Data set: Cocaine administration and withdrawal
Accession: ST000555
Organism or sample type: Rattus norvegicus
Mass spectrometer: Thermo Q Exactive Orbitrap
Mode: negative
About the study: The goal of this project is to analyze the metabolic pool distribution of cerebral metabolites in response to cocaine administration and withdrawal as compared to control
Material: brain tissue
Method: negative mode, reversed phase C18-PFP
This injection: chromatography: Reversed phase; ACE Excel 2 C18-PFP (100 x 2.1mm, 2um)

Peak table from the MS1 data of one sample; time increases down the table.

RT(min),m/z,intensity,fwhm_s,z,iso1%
6.03,371.0,1.4e4,3,-,-
6.03,817.5,1.4e4,10,-,-
6.03,227.2,1.3e4,3,-,-
6.03,893.5,1.3e4,2,-,-
6.03,992.7,1.2e4,8,-,-
6.03,864.6,1.1e4,3,-,-
6.03,498.4,9.8e3,2,-,-
6.03,555.6,8.3e3,3,-,-
6.03,934.6,7.9e3,6,1,90
6.03,999.6,7.7e3,3,-,-
6.03,786.7,7.7e3,4,-,-
6.03,428.9,6.7e3,5,-,-
6.03,672.3,5.9e3,2,-,-
6.03,919.3,5.8e3,8,-,-
6.04,395.5,3.0e4,3,-,-
6.04,895.4,2.1e4,5,-,-
6.04,842.5,2.0e4,4,-,-
6.04,819.5,1.9e4,3,-,-
6.04,795.2,1.7e4,7,-,-
6.04,663.8,1.5e4,2,-,-
6.04,677.4,1.3e4,6,-,-
6.04,554.5,1.1e4,11,-,-
6.04,906.6,1.0e4,2,-,-
6.04,956.8,9.8e3,8,-,-
6.04,924.7,8.2e3,5,-,-
6.04,705.1,6.6e3,2,-,-
6.04,744.7,5.8e3,10,-,-
6.04,499.3,5.7e3,3,-,-
6.05,897.2,1.8e4,8,-,-
6.05,902.9,1.8e4,5,-,-
6.05,806.7,1.7e4,3,-,-
6.05,829.2,1.5e4,8,-,-
6.05,865.3,1.4e4,9,-,-
6.05,763.7,1.3e4,5,-,-
6.05,830.5,1.3e4,10,-,-
6.05,943.8,1.0e4,4,-,-
6.05,723.7,8.7e3,4,-,-
6.05,780.3,8.1e3,2,-,-
6.05,730.7,7.9e3,8,-,-
6.05,250.3,7.3e3,6,-,-
